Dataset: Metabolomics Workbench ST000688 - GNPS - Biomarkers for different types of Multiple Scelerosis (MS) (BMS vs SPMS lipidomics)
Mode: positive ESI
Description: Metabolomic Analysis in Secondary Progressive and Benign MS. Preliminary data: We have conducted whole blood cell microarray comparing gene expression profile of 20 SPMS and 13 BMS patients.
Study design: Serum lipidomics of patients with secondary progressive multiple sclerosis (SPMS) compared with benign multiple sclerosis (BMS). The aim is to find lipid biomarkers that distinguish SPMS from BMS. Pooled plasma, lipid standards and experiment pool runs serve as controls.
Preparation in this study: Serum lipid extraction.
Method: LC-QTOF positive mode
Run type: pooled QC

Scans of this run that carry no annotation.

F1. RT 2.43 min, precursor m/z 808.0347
| m/z | rel. int. |
|---|---|
| 104.1062 | 46 |
| 487.2801 | 258 |
| 546.3529 | 999 |
| 547.3549 | 129 |
| 808.0368 | 199 |

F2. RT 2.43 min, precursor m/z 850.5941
| m/z | rel. int. |
|---|---|
| 465.2349 | 177 |
| 487.2784 | 161 |
| 546.3536 | 663 |
| 568.3353 | 72 |
| 850.5891 | 999 |

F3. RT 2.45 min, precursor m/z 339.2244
| m/z | rel. int. |
|---|---|
| 81.0709 | 40 |
| 95.0852 | 42 |
| 114.9620 | 56 |
| 256.9721 | 60 |
| 279.2310 | 419 |
| 289.1580 | 41 |
| 297.2353 | 40 |
| 307.2609 | 67 |
| 321.2092 | 999 |
| 339.2200 | 394 |

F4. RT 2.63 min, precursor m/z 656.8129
| m/z | rel. int. |
|---|---|
| 581.2432 | 430 |
| 582.2473 | 110 |
| 583.2500 | 200 |
| 584.2521 | 303 |
| 637.3068 | 917 |
| 638.3089 | 227 |
| 639.3132 | 266 |
| 640.3156 | 999 |
| 654.3335 | 120 |
| 656.8113 | 171 |

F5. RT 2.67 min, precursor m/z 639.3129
| m/z | rel. int. |
|---|---|
| 338.0279 | 42 |
| 339.0296 | 33 |
| 394.0904 | 36 |
| 395.0929 | 41 |
| 471.1261 | 33 |
| 526.1860 | 96 |
| 527.1888 | 205 |
| 582.2485 | 177 |
| 583.2518 | 682 |
| 639.3138 | 999 |

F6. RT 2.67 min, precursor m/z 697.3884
| m/z | rel. int. |
|---|---|
| 525.1828 | 104 |
| 581.2453 | 400 |
| 637.3068 | 999 |

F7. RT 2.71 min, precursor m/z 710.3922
| m/z | rel. int. |
|---|---|
| 74.0968 | 164 |
| 337.0251 | 114 |
| 393.0885 | 125 |
| 413.0558 | 24 |
| 469.1213 | 108 |
| 525.1825 | 228 |
| 581.2456 | 245 |
| 637.3080 | 48 |
| 638.3149 | 22 |
| 710.3962 | 999 |

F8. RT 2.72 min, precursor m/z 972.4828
| m/z | rel. int. |
|---|---|
| 581.2452 | 148 |
| 637.3085 | 999 |
| 638.3123 | 199 |
| 654.3347 | 217 |
| 655.3386 | 41 |
| 972.4872 | 134 |

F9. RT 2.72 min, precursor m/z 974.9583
| m/z | rel. int. |
|---|---|
| 581.2451 | 136 |
| 637.3080 | 999 |
| 638.3105 | 176 |
| 654.3343 | 150 |
| 655.3394 | 32 |
| 659.2905 | 739 |
| 660.2938 | 130 |
| 974.9614 | 639 |

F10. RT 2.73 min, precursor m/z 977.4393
| m/z | rel. int. |
|---|---|
| 659.2907 | 999 |
| 660.2943 | 171 |
| 977.4443 | 701 |

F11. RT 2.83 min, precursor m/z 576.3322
| m/z | rel. int. |
|---|---|
| 119.0851 | 396 |
| 133.0640 | 75 |
| 263.1277 | 123 |
| 307.1184 | 45 |
| 397.2015 | 122 |
| 411.1811 | 53 |
| 531.2753 | 999 |
| 558.4600 | 33 |
| 576.3344 | 378 |

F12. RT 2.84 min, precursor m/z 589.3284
| m/z | rel. int. |
|---|---|
| 59.0620 | 352 |
| 589.3284 | 999 |

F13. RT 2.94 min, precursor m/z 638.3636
| m/z | rel. int. |
|---|---|
| 100.1118 | 109 |
| 337.0241 | 54 |
| 393.0863 | 61 |
| 470.1225 | 59 |
| 525.1793 | 62 |
| 526.1830 | 179 |
| 539.2540 | 144 |
| 581.2449 | 101 |
| 582.2470 | 772 |
| 638.3604 | 999 |

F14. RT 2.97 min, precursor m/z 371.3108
| m/z | rel. int. |
|---|---|
| 111.0441 | 162 |
| 129.0538 | 566 |
| 163.1475 | 179 |
| 266.9995 | 336 |
| 310.3134 | 390 |
| 353.2428 | 264 |
| 354.3319 | 99 |
| 355.0723 | 389 |
| 355.1172 | 198 |
| 371.3110 | 999 |

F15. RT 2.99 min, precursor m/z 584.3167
| m/z | rel. int. |
|---|---|
| 159.0797 | 286 |
| 253.1210 | 117 |
| 297.1161 | 68 |
| 301.1460 | 71 |
| 371.2308 | 141 |
| 497.2803 | 83 |
| 539.2574 | 846 |
| 549.4471 | 116 |
| 567.4502 | 93 |
| 584.3143 | 999 |

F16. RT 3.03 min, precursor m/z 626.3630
| m/z | rel. int. |
|---|---|
| 88.1102 | 117 |
| 88.1192 | 32 |
| 167.0668 | 59 |
| 219.1708 | 50 |
| 283.2614 | 28 |
| 433.3622 | 224 |
| 539.2558 | 117 |
| 566.3555 | 40 |
| 609.3988 | 243 |
| 626.3610 | 999 |

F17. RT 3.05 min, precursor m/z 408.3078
| m/z | rel. int. |
|---|---|
| 81.0182 | 149 |
| 195.1220 | 203 |
| 206.1512 | 114 |
| 221.1740 | 656 |
| 248.1629 | 121 |
| 250.1770 | 999 |
| 266.1717 | 305 |
| 362.3038 | 212 |
| 406.2906 | 197 |
| 408.3076 | 732 |

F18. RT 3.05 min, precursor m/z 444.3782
| m/z | rel. int. |
|---|---|
| 59.0612 | 498 |
| 185.1145 | 80 |
| 311.2953 | 999 |
| 324.2268 | 99 |
| 335.2984 | 115 |
| 345.2740 | 73 |
| 363.3597 | 90 |
| 395.3171 | 94 |
| 426.3398 | 122 |
| 444.3775 | 555 |

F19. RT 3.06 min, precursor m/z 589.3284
| m/z | rel. int. |
|---|---|
| 59.0627 | 352 |
| 343.2002 | 15 |
| 529.1552 | 11 |
| 531.2798 | 43 |
| 571.4658 | 23 |
| 589.3299 | 999 |

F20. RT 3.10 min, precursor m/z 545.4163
| m/z | rel. int. |
|---|---|
| 119.0853 | 21 |
| 133.1004 | 16 |
| 183.0392 | 38 |
| 229.0028 | 60 |
| 247.1651 | 28 |
| 321.2398 | 84 |
| 435.1697 | 163 |
| 485.2011 | 22 |
| 527.4827 | 51 |
| 545.4183 | 999 |

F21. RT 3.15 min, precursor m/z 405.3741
| m/z | rel. int. |
|---|---|
| 95.0846 | 31 |
| 263.2760 | 30 |
| 279.2312 | 30 |
| 293.2493 | 34 |
| 323.2252 | 277 |
| 327.2879 | 56 |
| 341.2353 | 115 |
| 345.2158 | 91 |
| 345.2993 | 41 |
| 405.3724 | 999 |

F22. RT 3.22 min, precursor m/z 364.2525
| m/z | rel. int. |
|---|---|
| 57.0720 | 50 |
| 253.2538 | 55 |
| 255.2586 | 203 |
| 323.2261 | 605 |
| 327.2861 | 56 |
| 328.2946 | 70 |
| 329.2953 | 999 |
| 341.2363 | 239 |
| 347.3065 | 502 |
| 364.2543 | 87 |

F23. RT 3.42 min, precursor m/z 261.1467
| m/z | rel. int. |
|---|---|
| 98.9747 | 999 |
| 99.9782 | 195 |
| 116.9836 | 156 |
| 124.0863 | 128 |
| 140.0019 | 272 |
| 141.0032 | 530 |
| 158.9938 | 236 |
| 159.0308 | 477 |
| 160.0356 | 143 |
| 178.0485 | 115 |

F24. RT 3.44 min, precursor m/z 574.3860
| m/z | rel. int. |
|---|---|
| 104.1090 | 43 |
| 135.1159 | 40 |
| 277.2144 | 108 |
| 279.2314 | 101 |
| 515.3151 | 449 |
| 539.4417 | 66 |
| 556.4344 | 43 |
| 557.4563 | 369 |
| 572.5846 | 113 |
| 574.3876 | 999 |

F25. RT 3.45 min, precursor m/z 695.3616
| m/z | rel. int. |
|---|---|
| 59.0617 | 116 |
| 373.2296 | 7 |
| 580.5397 | 18 |
| 581.2847 | 11 |
| 635.4000 | 9 |
| 635.4569 | 29 |
| 637.3401 | 55 |
| 693.1312 | 9 |
| 695.3610 | 999 |

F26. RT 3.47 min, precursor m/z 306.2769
| m/z | rel. int. |
|---|---|
| 83.0853 | 54 |
| 88.1097 | 84 |
| 145.1259 | 36 |
| 271.1549 | 33 |
| 289.2223 | 101 |
| 306.2765 | 999 |

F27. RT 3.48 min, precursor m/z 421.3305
| m/z | rel. int. |
|---|---|
| 104.9905 | 60 |
| 256.9982 | 172 |
| 275.0102 | 126 |
| 275.0393 | 65 |
| 338.9655 | 226 |
| 361.3117 | 56 |
| 386.3332 | 460 |
| 403.3584 | 291 |
| 404.3454 | 213 |
| 421.3298 | 999 |

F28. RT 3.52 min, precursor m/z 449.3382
| m/z | rel. int. |
|---|---|
| 59.0617 | 999 |
| 279.2324 | 40 |
| 389.2456 | 94 |
| 389.2694 | 59 |
| 431.3529 | 151 |

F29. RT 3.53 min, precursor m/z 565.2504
| m/z | rel. int. |
|---|---|
| 205.0397 | 35 |
| 215.1435 | 72 |
| 223.0517 | 149 |
| 279.1120 | 108 |
| 453.1201 | 117 |
| 467.1406 | 43 |
| 509.1838 | 504 |
| 547.4307 | 91 |
| 547.4557 | 39 |
| 565.2482 | 999 |

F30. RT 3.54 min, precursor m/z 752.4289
| m/z | rel. int. |
|---|---|
| 59.0613 | 6 |
| 59.0662 | 7 |
| 184.0718 | 45 |
| 534.2562 | 26 |
| 692.4118 | 10 |
| 692.8053 | 16 |
| 708.4418 | 27 |
| 752.4291 | 999 |

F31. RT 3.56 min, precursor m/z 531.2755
| m/z | rel. int. |
|---|---|
| 119.0844 | 482 |
| 133.0641 | 137 |
| 235.1502 | 38 |
| 243.1011 | 39 |
| 263.1241 | 21 |
| 307.1203 | 48 |
| 397.2004 | 75 |
| 411.1784 | 58 |
| 531.2770 | 999 |

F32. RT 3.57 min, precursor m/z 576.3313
| m/z | rel. int. |
|---|---|
| 119.0845 | 334 |
| 133.0632 | 98 |
| 263.1262 | 150 |
| 279.2313 | 32 |
| 397.2009 | 52 |
| 411.1830 | 111 |
| 523.4641 | 133 |
| 531.2737 | 999 |
| 559.4702 | 334 |
| 576.3362 | 816 |

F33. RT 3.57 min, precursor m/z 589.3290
| m/z | rel. int. |
|---|---|
| 59.0618 | 226 |
| 59.0868 | 7 |
| 587.4414 | 22 |
| 589.3270 | 999 |

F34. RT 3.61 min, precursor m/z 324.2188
| m/z | rel. int. |
|---|---|
| 101.0606 | 43 |
| 112.0742 | 46 |
| 115.0770 | 58 |
| 146.0636 | 65 |
| 149.0214 | 999 |
| 205.0840 | 258 |
| 262.9749 | 64 |
| 264.2693 | 94 |
| 279.1555 | 572 |
| 324.2205 | 987 |

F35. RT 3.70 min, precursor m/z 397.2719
| m/z | rel. int. |
|---|---|
| 100.1143 | 81 |
| 119.0837 | 82 |
| 149.0222 | 112 |
| 173.0400 | 98 |
| 285.1695 | 100 |
| 323.2250 | 97 |
| 337.2411 | 146 |
| 355.2498 | 84 |
| 379.3211 | 61 |
| 397.2766 | 999 |

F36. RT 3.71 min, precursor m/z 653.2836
| m/z | rel. int. |
|---|---|
| 329.0965 | 41 |
| 352.9999 | 15 |
| 409.0649 | 31 |
| 485.0959 | 21 |
| 541.1574 | 168 |
| 580.2685 | 9 |
| 597.2211 | 290 |
| 636.3289 | 34 |
| 653.2831 | 999 |

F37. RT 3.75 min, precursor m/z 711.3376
| m/z | rel. int. |
|---|---|
| 59.0615 | 116 |
| 133.0835 | 30 |
| 407.1350 | 59 |
| 413.2644 | 40 |
| 414.2706 | 53 |
| 595.2952 | 32 |
| 651.2143 | 67 |
| 651.3556 | 198 |
| 711.3304 | 999 |

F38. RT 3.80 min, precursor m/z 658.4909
| m/z | rel. int. |
|---|---|
| 133.0654 | 23 |
| 177.0896 | 317 |
| 229.1186 | 11 |
| 459.2578 | 45 |
| 567.3610 | 10 |
| 598.4213 | 58 |
| 616.4264 | 10 |
| 658.4890 | 999 |

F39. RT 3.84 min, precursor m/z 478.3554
| m/z | rel. int. |
|---|---|
| 88.0757 | 124 |
| 88.1122 | 999 |
| 478.3559 | 126 |

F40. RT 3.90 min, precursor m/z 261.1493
| m/z | rel. int. |
|---|---|
| 98.9742 | 999 |
| 99.9758 | 200 |
| 140.0014 | 270 |
| 141.0039 | 271 |
| 159.0025 | 180 |
| 159.0323 | 432 |
| 160.0006 | 181 |
| 160.0342 | 379 |
| 163.1490 | 146 |
| 201.0200 | 162 |

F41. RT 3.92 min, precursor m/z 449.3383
| m/z | rel. int. |
|---|---|
| 59.0624 | 999 |
| 367.2415 | 75 |
| 417.3404 | 150 |
| 431.3537 | 81 |

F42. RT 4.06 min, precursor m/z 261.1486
| m/z | rel. int. |
|---|---|
| 98.9748 | 999 |
| 99.9778 | 435 |
| 99.9860 | 254 |
| 116.9864 | 103 |
| 141.0020 | 621 |
| 159.0293 | 280 |
| 160.0400 | 281 |
| 177.0583 | 84 |
| 201.0414 | 45 |
| 201.0620 | 225 |

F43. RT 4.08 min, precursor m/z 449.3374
| m/z | rel. int. |
|---|---|
| 59.0614 | 999 |
| 413.3417 | 45 |
| 449.3401 | 820 |

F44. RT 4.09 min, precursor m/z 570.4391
| m/z | rel. int. |
|---|---|
| 133.0641 | 60 |
| 177.0899 | 715 |
| 371.2083 | 112 |
| 413.2700 | 26 |
| 489.4736 | 72 |
| 517.4590 | 40 |
| 535.4748 | 29 |
| 553.4224 | 27 |
| 553.4797 | 45 |
| 570.4388 | 999 |

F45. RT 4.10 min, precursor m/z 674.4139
| m/z | rel. int. |
|---|---|
| 177.0893 | 27 |
| 184.0728 | 60 |
| 241.1576 | 13 |
| 370.1748 | 16 |
| 382.1697 | 33 |
| 396.2868 | 17 |
| 456.2567 | 40 |
| 527.2974 | 38 |
| 616.4072 | 21 |
| 674.4139 | 999 |

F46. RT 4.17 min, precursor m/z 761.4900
| m/z | rel. int. |
|---|---|
| 179.1056 | 64 |
| 184.0712 | 40 |
| 219.1732 | 999 |
| 688.3956 | 33 |
| 744.4576 | 82 |
| 761.4855 | 937 |

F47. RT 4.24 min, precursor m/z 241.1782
| m/z | rel. int. |
|---|---|
| 56.9773 | 50 |
| 98.9745 | 929 |
| 105.0394 | 67 |
| 116.9839 | 114 |
| 140.0012 | 535 |
| 158.9955 | 43 |
| 180.9766 | 999 |
| 181.0209 | 108 |
| 198.9875 | 151 |
| 223.9751 | 95 |

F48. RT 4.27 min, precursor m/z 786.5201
| m/z | rel. int. |
|---|---|
| 59.0623 | 72 |
| 88.1123 | 6 |
| 184.0724 | 142 |
| 193.1213 | 10 |
| 332.1650 | 8 |
| 617.3185 | 19 |
| 726.3814 | 7 |
| 727.1423 | 5 |
| 784.0869 | 6 |
| 786.5181 | 999 |

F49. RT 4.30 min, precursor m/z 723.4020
| m/z | rel. int. |
|---|---|
| 59.0617 | 95 |
| 184.0757 | 14 |
| 219.1704 | 15 |
| 604.2093 | 13 |
| 624.3970 | 10 |
| 641.2704 | 60 |
| 663.4475 | 10 |
| 705.4053 | 14 |
| 721.2307 | 11 |
| 723.4037 | 999 |

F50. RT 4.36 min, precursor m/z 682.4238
| m/z | rel. int. |
|---|---|
| 88.1121 | 122 |
| 119.0845 | 35 |
| 133.0626 | 47 |
| 429.2020 | 67 |
| 622.4216 | 106 |
| 641.2781 | 396 |
| 659.2882 | 37 |
| 665.3557 | 65 |
| 665.5540 | 30 |
| 682.4202 | 999 |

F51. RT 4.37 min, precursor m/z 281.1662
| m/z | rel. int. |
|---|---|
| 121.0284 | 30 |
| 122.0319 | 33 |
| 149.0218 | 501 |
| 150.0257 | 715 |
| 151.0277 | 999 |
| 205.0819 | 38 |
| 207.0902 | 93 |
| 245.2307 | 73 |
| 281.1661 | 43 |

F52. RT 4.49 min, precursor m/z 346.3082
| m/z | rel. int. |
|---|---|
| 98.9843 | 172 |
| 174.9900 | 91 |
| 252.9966 | 105 |
| 263.9847 | 33 |
| 286.1677 | 56 |
| 304.1814 | 25 |
| 329.0046 | 270 |
| 329.0810 | 34 |
| 329.2271 | 51 |
| 346.3070 | 999 |

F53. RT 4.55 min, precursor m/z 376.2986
| m/z | rel. int. |
|---|---|
| 88.1111 | 35 |
| 162.9428 | 147 |
| 244.0568 | 35 |
| 256.9641 | 999 |
| 272.0514 | 50 |
| 274.9741 | 299 |
| 298.8939 | 87 |
| 341.3029 | 51 |
| 356.2398 | 286 |
| 359.2784 | 95 |

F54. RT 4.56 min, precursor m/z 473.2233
| m/z | rel. int. |
|---|---|
| 147.0194 | 127 |
| 147.1153 | 44 |
| 165.0295 | 50 |
| 210.9910 | 32 |
| 229.0017 | 46 |
| 305.0329 | 45 |
| 361.0961 | 93 |
| 417.1590 | 999 |
| 473.2216 | 407 |

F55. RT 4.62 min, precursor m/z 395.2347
| m/z | rel. int. |
|---|---|
| 57.0726 | 48 |
| 159.0782 | 108 |
| 215.1421 | 140 |
| 241.0606 | 65 |
| 243.1739 | 161 |
| 271.2054 | 513 |
| 297.1266 | 113 |
| 353.1869 | 999 |
| 377.3405 | 72 |
| 395.2355 | 255 |

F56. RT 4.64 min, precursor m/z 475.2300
| m/z | rel. int. |
|---|---|
| 147.0194 | 94 |
| 148.0223 | 45 |
| 149.0232 | 43 |
| 362.1006 | 46 |
| 363.0999 | 62 |
| 417.1580 | 69 |
| 418.1612 | 259 |
| 419.1637 | 999 |
| 419.2603 | 41 |
| 475.2274 | 550 |

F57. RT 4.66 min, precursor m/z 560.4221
| m/z | rel. int. |
|---|---|
| 88.1127 | 241 |
| 361.1980 | 36 |
| 397.2896 | 23 |
| 429.3667 | 24 |
| 458.9054 | 33 |
| 473.3187 | 25 |
| 525.4739 | 35 |
| 542.4659 | 27 |
| 543.3818 | 36 |
| 560.4250 | 999 |

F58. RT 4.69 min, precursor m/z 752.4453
| m/z | rel. int. |
|---|---|
| 132.1124 | 37 |
| 132.1374 | 999 |
| 184.0725 | 31 |
| 433.1491 | 33 |
| 509.1853 | 54 |
| 621.3125 | 226 |
| 643.2990 | 47 |
| 752.4442 | 885 |

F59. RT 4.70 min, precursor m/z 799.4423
| m/z | rel. int. |
|---|---|
| 184.0720 | 222 |
| 185.0758 | 29 |
| 219.1734 | 31 |
| 234.0944 | 51 |
| 781.5588 | 484 |
| 799.4479 | 999 |

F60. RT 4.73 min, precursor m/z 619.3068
| m/z | rel. int. |
|---|---|
| 159.0788 | 128 |
| 175.0250 | 135 |
| 205.0410 | 131 |
| 215.1413 | 142 |
| 223.0512 | 577 |
| 241.0581 | 205 |
| 431.1345 | 465 |
| 453.1247 | 541 |
| 509.1870 | 999 |
| 565.2476 | 726 |

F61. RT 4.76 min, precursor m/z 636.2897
| m/z | rel. int. |
|---|---|
| 215.1439 | 189 |
| 223.0529 | 540 |
| 271.2064 | 305 |
| 279.1154 | 436 |
| 377.0930 | 177 |
| 397.0630 | 302 |
| 433.1555 | 660 |
| 453.1243 | 669 |
| 509.1877 | 775 |
| 621.3123 | 999 |

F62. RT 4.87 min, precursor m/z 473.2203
| m/z | rel. int. |
|---|---|
| 147.0198 | 115 |
| 147.1158 | 40 |
| 165.0315 | 32 |
| 229.0017 | 37 |
| 305.0313 | 52 |
| 361.0963 | 111 |
| 361.1937 | 55 |
| 413.2666 | 137 |
| 417.1590 | 999 |
| 473.2225 | 486 |

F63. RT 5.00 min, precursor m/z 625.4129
| m/z | rel. int. |
|---|---|
| 59.0642 | 13 |
| 105.0693 | 179 |
| 119.0851 | 55 |
| 215.1387 | 33 |
| 243.1703 | 17 |
| 509.1850 | 69 |
| 547.8382 | 26 |
| 565.2473 | 274 |
| 565.3379 | 26 |
| 625.4117 | 999 |

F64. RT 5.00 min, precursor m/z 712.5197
| m/z | rel. int. |
|---|---|
| 88.1128 | 99 |
| 88.1218 | 26 |
| 184.0703 | 33 |
| 184.0763 | 33 |
| 529.4650 | 70 |
| 712.5259 | 999 |

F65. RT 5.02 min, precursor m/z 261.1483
| m/z | rel. int. |
|---|---|
| 98.9753 | 999 |
| 99.9783 | 288 |
| 140.0010 | 361 |
| 141.0042 | 213 |
| 141.0369 | 97 |
| 158.9945 | 467 |
| 159.0321 | 405 |
| 160.0382 | 385 |
| 178.0481 | 87 |
| 178.0641 | 65 |

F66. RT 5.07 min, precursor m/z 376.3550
| m/z | rel. int. |
|---|---|
| 98.9731 | 21 |
| 256.9644 | 433 |
| 274.9720 | 78 |
| 275.0096 | 27 |
| 316.9103 | 19 |
| 341.2997 | 13 |
| 376.3539 | 999 |

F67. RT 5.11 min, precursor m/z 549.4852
| m/z | rel. int. |
|---|---|
| 85.0666 | 15 |
| 121.1033 | 24 |
| 317.1036 | 57 |
| 335.1180 | 30 |
| 489.2564 | 208 |
| 489.4357 | 36 |
| 493.1974 | 60 |
| 507.2721 | 48 |
| 531.5157 | 50 |
| 549.4898 | 999 |

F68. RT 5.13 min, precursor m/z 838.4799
| m/z | rel. int. |
|---|---|
| 638.4471 | 54 |
| 655.4945 | 265 |
| 697.5232 | 74 |
| 698.5321 | 102 |
| 778.5211 | 48 |
| 779.4582 | 90 |
| 779.4875 | 633 |
| 780.5445 | 84 |
| 822.5168 | 99 |
| 838.4792 | 999 |

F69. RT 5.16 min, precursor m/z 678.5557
| m/z | rel. int. |
|---|---|
| 184.0726 | 324 |
| 185.0762 | 165 |
| 186.0772 | 136 |
| 187.0802 | 23 |
| 660.5434 | 18 |
| 678.5550 | 999 |

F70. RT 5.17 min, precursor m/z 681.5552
| m/z | rel. int. |
|---|---|
| 468.4771 | 27 |
| 492.4781 | 15 |
| 498.4864 | 184 |
| 509.1879 | 16 |
| 621.3112 | 78 |
| 622.4807 | 349 |
| 681.5540 | 999 |

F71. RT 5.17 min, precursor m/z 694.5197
| m/z | rel. int. |
|---|---|
| 280.2609 | 19 |
| 448.7839 | 29 |
| 474.4667 | 102 |
| 492.4785 | 111 |
| 493.4795 | 26 |
| 579.5385 | 28 |
| 654.4169 | 38 |
| 664.9817 | 86 |
| 665.4820 | 54 |
| 694.5190 | 999 |

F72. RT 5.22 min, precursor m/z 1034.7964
| m/z | rel. int. |
|---|---|
| 514.4628 | 74 |
| 638.4542 | 193 |
| 639.4584 | 38 |
| 697.5273 | 999 |
| 698.5312 | 220 |
| 1034.7986 | 445 |

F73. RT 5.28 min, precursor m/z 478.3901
| m/z | rel. int. |
|---|---|
| 88.0759 | 307 |
| 88.1118 | 999 |
| 336.1811 | 50 |
| 478.3946 | 564 |

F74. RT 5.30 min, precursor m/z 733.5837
| m/z | rel. int. |
|---|---|
| 184.0720 | 319 |
| 465.3435 | 53 |
| 500.4875 | 34 |
| 518.4949 | 33 |
| 540.4751 | 999 |
| 664.4642 | 389 |
| 675.5500 | 58 |
| 715.5766 | 33 |
| 723.5413 | 85 |
| 733.5859 | 713 |

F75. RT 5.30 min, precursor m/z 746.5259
| m/z | rel. int. |
|---|---|
| 184.0704 | 241 |
| 219.1763 | 136 |
| 220.1763 | 129 |
| 362.2515 | 55 |
| 541.4822 | 45 |
| 643.4247 | 73 |
| 697.5148 | 51 |
| 714.4944 | 155 |
| 719.2158 | 26 |
| 746.5320 | 999 |

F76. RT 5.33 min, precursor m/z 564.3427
| m/z | rel. int. |
|---|---|
| 203.1420 | 41 |
| 219.1738 | 840 |
| 260.1642 | 318 |
| 282.0385 | 47 |
| 346.1768 | 556 |
| 564.3444 | 999 |

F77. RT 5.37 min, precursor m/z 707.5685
| m/z | rel. int. |
|---|---|
| 494.4916 | 26 |
| 500.4830 | 24 |
| 518.4933 | 17 |
| 524.5027 | 190 |
| 648.4943 | 297 |
| 707.5687 | 999 |

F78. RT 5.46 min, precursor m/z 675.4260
| m/z | rel. int. |
|---|---|
| 184.0720 | 999 |
| 675.4226 | 644 |

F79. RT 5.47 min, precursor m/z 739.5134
| m/z | rel. int. |
|---|---|
| 162.9539 | 27 |
| 184.0716 | 59 |
| 556.4521 | 41 |
| 556.5051 | 81 |
| 680.4446 | 253 |
| 680.5052 | 46 |
| 737.1166 | 9 |
| 739.5172 | 999 |

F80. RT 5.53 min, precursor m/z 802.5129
| m/z | rel. int. |
|---|---|
| 146.9807 | 80 |
| 184.0719 | 188 |
| 219.1733 | 172 |
| 220.1758 | 75 |
| 597.4889 | 150 |
| 618.4589 | 40 |
| 619.4695 | 917 |
| 742.4517 | 53 |
| 743.4623 | 999 |

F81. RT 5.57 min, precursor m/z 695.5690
| m/z | rel. int. |
|---|---|
| 482.4899 | 25 |
| 488.4822 | 26 |
| 512.5024 | 179 |
| 580.5391 | 34 |
| 636.4927 | 357 |
| 695.5684 | 999 |

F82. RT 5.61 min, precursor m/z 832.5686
| m/z | rel. int. |
|---|---|
| 184.0728 | 193 |
| 550.3502 | 26 |
| 563.3618 | 20 |
| 621.4717 | 20 |
| 647.4525 | 104 |
| 687.4911 | 52 |
| 750.5662 | 30 |
| 773.4884 | 22 |
| 786.5706 | 18 |
| 832.5762 | 999 |

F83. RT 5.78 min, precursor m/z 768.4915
| m/z | rel. int. |
|---|---|
| 162.9544 | 37 |
| 184.0724 | 812 |
| 585.5081 | 35 |
| 627.5318 | 28 |
| 709.4213 | 226 |
| 709.4985 | 78 |
| 766.0886 | 32 |
| 768.4958 | 999 |

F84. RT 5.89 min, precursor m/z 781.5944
| m/z | rel. int. |
|---|---|
| 124.9995 | 43 |
| 184.0729 | 999 |
| 185.0758 | 308 |
| 779.0383 | 57 |

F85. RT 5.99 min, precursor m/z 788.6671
| m/z | rel. int. |
|---|---|
| 86.0969 | 91 |
| 184.0724 | 204 |
| 502.3312 | 69 |
| 599.5049 | 166 |
| 603.5373 | 209 |
| 605.5134 | 97 |
| 647.5058 | 253 |
| 717.5920 | 44 |
| 729.5062 | 109 |
| 788.6661 | 999 |

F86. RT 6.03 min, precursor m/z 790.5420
| m/z | rel. int. |
|---|---|
| 184.0722 | 70 |
| 369.3524 | 56 |
| 404.3879 | 20 |
| 585.4908 | 9 |
| 605.5472 | 9 |
| 607.4703 | 141 |
| 649.5195 | 11 |
| 731.4646 | 134 |
| 778.5359 | 11 |
| 790.5430 | 999 |

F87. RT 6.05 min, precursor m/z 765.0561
| m/z | rel. int. |
|---|---|
| 184.0726 | 246 |
| 623.5050 | 125 |
| 624.5093 | 999 |
| 666.4855 | 71 |
| 692.4991 | 86 |
| 707.5436 | 117 |
| 725.5610 | 228 |
| 726.5684 | 70 |
| 751.5773 | 243 |
| 765.0446 | 170 |

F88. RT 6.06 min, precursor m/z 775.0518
| m/z | rel. int. |
|---|---|
| 184.0716 | 27 |
| 502.3329 | 117 |
| 561.4894 | 25 |
| 583.4720 | 68 |
| 599.5021 | 34 |
| 634.9329 | 26 |
| 635.4384 | 27 |
| 664.2694 | 27 |
| 707.4689 | 47 |
| 775.0560 | 999 |

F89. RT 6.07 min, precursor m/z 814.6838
| m/z | rel. int. |
|---|---|
| 86.0973 | 57 |
| 184.0726 | 128 |
| 599.5072 | 29 |
| 621.4946 | 107 |
| 629.5459 | 73 |
| 673.5250 | 48 |
| 743.6157 | 26 |
| 745.4795 | 52 |
| 756.5574 | 156 |
| 814.6838 | 999 |

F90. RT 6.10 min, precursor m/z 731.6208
| m/z | rel. int. |
|---|---|
| 184.0729 | 999 |
| 185.0758 | 288 |
| 186.0769 | 117 |
| 713.5881 | 35 |

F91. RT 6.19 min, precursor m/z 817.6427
| m/z | rel. int. |
|---|---|
| 86.0971 | 49 |
| 184.0735 | 171 |
| 198.0890 | 23 |
| 550.3309 | 16 |
| 645.4874 | 24 |
| 746.5721 | 79 |
| 769.4807 | 30 |
| 806.5726 | 166 |
| 807.5733 | 45 |
| 817.6450 | 999 |

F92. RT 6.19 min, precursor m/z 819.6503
| m/z | rel. int. |
|---|---|
| 86.0972 | 38 |
| 184.0727 | 257 |
| 185.0769 | 31 |
| 603.5336 | 56 |
| 732.5565 | 235 |
| 748.5805 | 73 |
| 807.5769 | 27 |
| 808.5828 | 42 |
| 809.5870 | 30 |
| 819.6510 | 999 |

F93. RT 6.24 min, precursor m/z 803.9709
| m/z | rel. int. |
|---|---|
| 146.9809 | 52 |
| 184.0731 | 94 |
| 599.5044 | 91 |
| 621.4868 | 931 |
| 745.4795 | 999 |
| 801.9588 | 33 |

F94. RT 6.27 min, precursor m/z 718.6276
| m/z | rel. int. |
|---|---|
| 184.0730 | 999 |
| 185.0758 | 203 |
| 700.5867 | 34 |

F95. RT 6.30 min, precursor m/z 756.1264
| m/z | rel. int. |
|---|---|
| 184.0729 | 999 |
| 185.0764 | 52 |

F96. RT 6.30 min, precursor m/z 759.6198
| m/z | rel. int. |
|---|---|
| 86.0975 | 37 |
| 124.9998 | 81 |
| 184.0727 | 999 |
| 184.9568 | 71 |
| 185.0748 | 295 |
| 757.1333 | 106 |

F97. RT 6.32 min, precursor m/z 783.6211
| m/z | rel. int. |
|---|---|
| 124.9995 | 62 |
| 184.0729 | 999 |
| 185.0755 | 395 |
| 781.0551 | 78 |

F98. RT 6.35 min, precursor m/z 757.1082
| m/z | rel. int. |
|---|---|
| 184.0729 | 999 |
| 185.0764 | 117 |

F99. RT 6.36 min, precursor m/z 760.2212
| m/z | rel. int. |
|---|---|
| 124.9997 | 55 |
| 184.0732 | 999 |
| 185.0759 | 477 |
| 186.0777 | 226 |
| 758.1302 | 63 |

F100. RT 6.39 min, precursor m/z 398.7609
| m/z | rel. int. |
|---|---|
| 125.0000 | 30 |
| 163.0145 | 57 |
| 295.1931 | 61 |
| 319.1946 | 999 |
| 320.1984 | 112 |
| 337.2052 | 258 |
| 398.7622 | 308 |

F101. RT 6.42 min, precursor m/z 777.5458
| m/z | rel. int. |
|---|---|
| 184.0724 | 52 |
| 478.3296 | 107 |
| 479.3306 | 18 |
| 502.3308 | 146 |
| 503.3353 | 21 |
| 575.5031 | 47 |
| 649.4248 | 56 |
| 649.9290 | 26 |
| 737.4448 | 18 |
| 777.5458 | 999 |

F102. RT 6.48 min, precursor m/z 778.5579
| m/z | rel. int. |
|---|---|
| 184.0723 | 546 |
| 579.5354 | 563 |
| 637.5208 | 999 |

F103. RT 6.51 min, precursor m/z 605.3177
| m/z | rel. int. |
|---|---|
| 117.0100 | 101 |
| 347.1781 | 19 |
| 575.3069 | 393 |
| 605.3181 | 999 |

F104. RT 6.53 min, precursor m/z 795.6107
| m/z | rel. int. |
|---|---|
| 184.0730 | 999 |
| 185.0770 | 153 |
| 186.0781 | 86 |
| 579.5394 | 260 |
| 612.5111 | 85 |
| 623.5049 | 85 |
| 654.5535 | 129 |
| 747.4963 | 118 |
| 784.5891 | 776 |
| 785.5920 | 212 |

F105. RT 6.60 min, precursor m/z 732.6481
| m/z | rel. int. |
|---|---|
| 124.9993 | 49 |
| 184.0726 | 999 |
| 185.0754 | 341 |
| 714.6022 | 70 |
| 730.2519 | 34 |

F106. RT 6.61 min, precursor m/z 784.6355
| m/z | rel. int. |
|---|---|
| 86.0971 | 37 |
| 124.9995 | 75 |
| 184.0728 | 999 |
| 184.9568 | 47 |
| 496.3412 | 33 |
| 782.0675 | 117 |

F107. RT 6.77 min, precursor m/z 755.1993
| m/z | rel. int. |
|---|---|
| 125.0007 | 57 |
| 184.0728 | 999 |
| 204.1923 | 63 |
| 327.2883 | 53 |
| 328.2968 | 45 |
| 550.5549 | 81 |
| 572.5419 | 194 |
| 614.5261 | 858 |
| 696.5326 | 260 |
| 744.5901 | 54 |

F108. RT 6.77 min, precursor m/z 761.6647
| m/z | rel. int. |
|---|---|
| 86.0976 | 37 |
| 125.0000 | 79 |
| 184.0730 | 999 |
| 184.9574 | 69 |
| 185.0751 | 327 |
| 759.1424 | 117 |

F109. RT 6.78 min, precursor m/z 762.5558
| m/z | rel. int. |
|---|---|
| 124.9997 | 57 |
| 184.0728 | 999 |
| 185.0755 | 559 |
| 186.0774 | 314 |
| 760.1407 | 82 |

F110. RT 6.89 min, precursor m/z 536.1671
| m/z | rel. int. |
|---|---|
| 147.0650 | 114 |
| 149.0441 | 65 |
| 281.0515 | 886 |
| 299.0622 | 210 |
| 326.9659 | 162 |
| 341.0189 | 97 |
| 415.0367 | 275 |
| 503.1088 | 319 |
| 519.1382 | 271 |
| 536.1676 | 999 |

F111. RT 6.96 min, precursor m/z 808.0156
| m/z | rel. int. |
|---|---|
| 146.9803 | 111 |
| 184.0721 | 264 |
| 603.5353 | 180 |
| 625.5170 | 785 |
| 749.5118 | 999 |

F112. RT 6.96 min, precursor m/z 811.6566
| m/z | rel. int. |
|---|---|
| 124.9994 | 61 |
| 184.0725 | 999 |
| 185.0750 | 398 |
| 808.9929 | 101 |

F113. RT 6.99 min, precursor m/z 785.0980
| m/z | rel. int. |
|---|---|
| 184.0728 | 999 |
| 185.0757 | 104 |

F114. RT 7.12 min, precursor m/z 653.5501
| m/z | rel. int. |
|---|---|
| 102.1262 | 23 |
| 252.2673 | 79 |
| 264.2689 | 559 |
| 267.2660 | 19 |
| 282.2798 | 86 |
| 367.3160 | 23 |
| 534.5247 | 179 |
| 535.5375 | 28 |
| 552.5341 | 36 |
| 653.5521 | 999 |

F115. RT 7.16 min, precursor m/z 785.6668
| m/z | rel. int. |
|---|---|
| 184.0721 | 999 |
| 185.0751 | 79 |

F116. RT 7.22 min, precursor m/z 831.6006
| m/z | rel. int. |
|---|---|
| 86.0965 | 33 |
| 184.0722 | 63 |
| 506.3606 | 78 |
| 528.3452 | 111 |
| 629.5500 | 30 |
| 648.5723 | 33 |
| 689.4552 | 35 |
| 760.6235 | 64 |
| 772.5621 | 43 |
| 831.5924 | 999 |

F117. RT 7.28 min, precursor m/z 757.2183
| m/z | rel. int. |
|---|---|
| 184.0721 | 999 |
| 185.0739 | 30 |
| 698.4777 | 31 |
| 739.6191 | 53 |

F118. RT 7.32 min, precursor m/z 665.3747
| m/z | rel. int. |
|---|---|
| 159.0789 | 132 |
| 215.1414 | 266 |
| 279.1137 | 119 |
| 361.0966 | 113 |
| 511.2015 | 204 |
| 549.2535 | 275 |
| 567.2631 | 835 |
| 605.3171 | 999 |
| 623.3268 | 484 |
| 665.3744 | 256 |
